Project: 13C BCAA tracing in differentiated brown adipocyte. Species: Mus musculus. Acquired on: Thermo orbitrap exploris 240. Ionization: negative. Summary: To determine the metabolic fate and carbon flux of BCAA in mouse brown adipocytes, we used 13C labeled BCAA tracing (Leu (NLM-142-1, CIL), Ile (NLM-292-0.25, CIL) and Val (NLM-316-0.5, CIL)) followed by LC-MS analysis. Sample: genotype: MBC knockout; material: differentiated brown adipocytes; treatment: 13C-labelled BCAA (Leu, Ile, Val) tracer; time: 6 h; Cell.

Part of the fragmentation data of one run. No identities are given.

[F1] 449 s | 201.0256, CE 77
59.0138;100 157.0353;7 201.0256;12

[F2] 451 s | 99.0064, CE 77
59.0138;100 99.0091;4

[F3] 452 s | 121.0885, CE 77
42.2235;1 50.0405;1 55.2562;1 57.4013;1 74.1375;1 98.8320;1 112.7938;1 121.0885;100

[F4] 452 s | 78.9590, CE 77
45.0705;1 62.9642;2 78.9590;100

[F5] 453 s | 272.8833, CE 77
99.9258;34 116.9286;100 272.8831;15

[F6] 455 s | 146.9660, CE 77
61.9883;100 129.0194;6

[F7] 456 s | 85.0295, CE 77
50.9999;3 70.8940;2 85.0295;100

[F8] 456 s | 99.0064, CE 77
59.0138;100

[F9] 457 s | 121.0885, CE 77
93.0349;1 121.0886;100

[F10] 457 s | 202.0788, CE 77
59.0139;100 70.9353;9 77.0742;10 117.9302;11

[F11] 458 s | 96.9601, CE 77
79.9574;20 96.9602;100

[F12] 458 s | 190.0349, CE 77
101.0519;100 127.0312;11 145.0418;15

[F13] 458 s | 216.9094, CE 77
59.0139;4 79.9574;21 96.9601;100

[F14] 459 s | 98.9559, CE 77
59.0139;4 79.9574;1 81.9532;24 98.9560;100

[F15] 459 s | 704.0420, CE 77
78.9591;100 96.9697;9 111.0200;6 158.9254;24 176.9360;7 272.9574;13 282.0385;14 323.0286;6 362.0045;7 384.9839;27 402.9946;11 606.0751;41

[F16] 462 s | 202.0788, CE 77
59.0138;100 63.9801;11 78.9592;23 130.9408;12 184.0996;12

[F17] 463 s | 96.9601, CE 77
78.9591;32 79.9574;23 96.9602;100

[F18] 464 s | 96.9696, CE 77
78.9591;100 79.9574;57 96.9694;44

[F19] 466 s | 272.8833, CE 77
78.9590;5 99.9258;34 116.9286;100 272.8832;11

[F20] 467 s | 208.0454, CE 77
73.0569;25 87.0088;43 101.0518;24 103.0311;17 127.0311;70 128.0345;100 190.0347;5 208.0455;12

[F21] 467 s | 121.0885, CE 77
41.9985;1 59.0139;1 72.0234;1 101.9382;1 115.8874;1 121.0886;100

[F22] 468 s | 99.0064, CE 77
59.0138;100

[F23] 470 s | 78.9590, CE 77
62.9641;2 78.9591;100

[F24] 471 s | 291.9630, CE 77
78.9591;57 136.9646;100

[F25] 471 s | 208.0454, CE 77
73.0570;23 87.0088;34 101.0519;18 103.0312;16 127.0312;72 128.0346;100 208.0454;14

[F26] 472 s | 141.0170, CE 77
59.0138;100

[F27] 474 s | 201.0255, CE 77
59.0139;100 62.9642;5 78.9590;9 157.0355;6 201.0255;11

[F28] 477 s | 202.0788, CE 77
59.0139;100 61.9882;13 75.2936;6 80.7064;7 89.3371;8 141.4102;7 171.2655;8

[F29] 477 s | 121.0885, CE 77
78.9591;1 93.0343;1 121.0885;100

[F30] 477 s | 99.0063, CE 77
59.0138;100

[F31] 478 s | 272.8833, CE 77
78.9590;11 96.9696;7 99.9258;34 116.9286;100 272.8834;15

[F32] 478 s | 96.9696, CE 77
78.9590;100 79.9574;15 96.9696;47

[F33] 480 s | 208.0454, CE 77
73.0569;26 87.0087;46 101.0518;21 103.0311;22 127.0311;80 128.0345;100 208.0453;18

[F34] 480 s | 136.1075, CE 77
66.0097;3 73.0206;5 74.0240;3 76.9701;2 78.9590;43 94.9806;4 108.0454;17 109.9420;22 118.0138;18 136.1075;100

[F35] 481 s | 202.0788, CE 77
59.0138;100 61.9883;10 137.9407;6 170.0815;5

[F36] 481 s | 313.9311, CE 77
61.9883;100 78.9590;10

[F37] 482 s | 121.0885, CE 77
41.9985;1 65.9056;1 93.0346;2 121.0885;100

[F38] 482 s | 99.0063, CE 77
59.0139;100 99.0092;5

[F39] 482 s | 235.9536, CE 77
61.9883;100 121.0408;5 137.9913;5 154.0121;4 154.0621;6

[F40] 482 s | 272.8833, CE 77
78.9591;5 99.9258;37 116.9286;100 272.8831;16

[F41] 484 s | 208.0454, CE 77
73.0569;33 87.0087;63 101.0519;29 103.0311;33 127.0312;100 128.0345;88 145.0416;5 190.0348;6 208.0454;23

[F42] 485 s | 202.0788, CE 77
59.0139;100 60.9145;6 78.9589;9 119.9866;8

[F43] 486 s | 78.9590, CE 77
62.9641;2 78.9590;100

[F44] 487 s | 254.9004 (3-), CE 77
80.9168;22 99.9258;5 154.9474;11 172.9581;7 178.8843;15 194.9379;4 196.8948;100 254.8994;6

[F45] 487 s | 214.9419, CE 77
78.9590;100 214.9419;6

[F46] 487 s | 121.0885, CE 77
71.9576;2 77.8773;1 121.0886;100

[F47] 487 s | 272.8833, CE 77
78.9591;6 99.9258;34 116.9286;100 272.8832;15

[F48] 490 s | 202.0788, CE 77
59.0139;100 78.9592;9 159.0332;7 164.1495;7

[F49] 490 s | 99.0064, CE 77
59.0139;100

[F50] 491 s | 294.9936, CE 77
78.9591;30 111.0088;100 138.9804;4 138.9878;6 154.9987;14 199.0059;9 294.9938;16

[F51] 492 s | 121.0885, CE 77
40.7280;1 43.9101;1 46.6163;1 48.4800;1 50.7716;1 56.7700;1 70.4831;1 121.0886;100
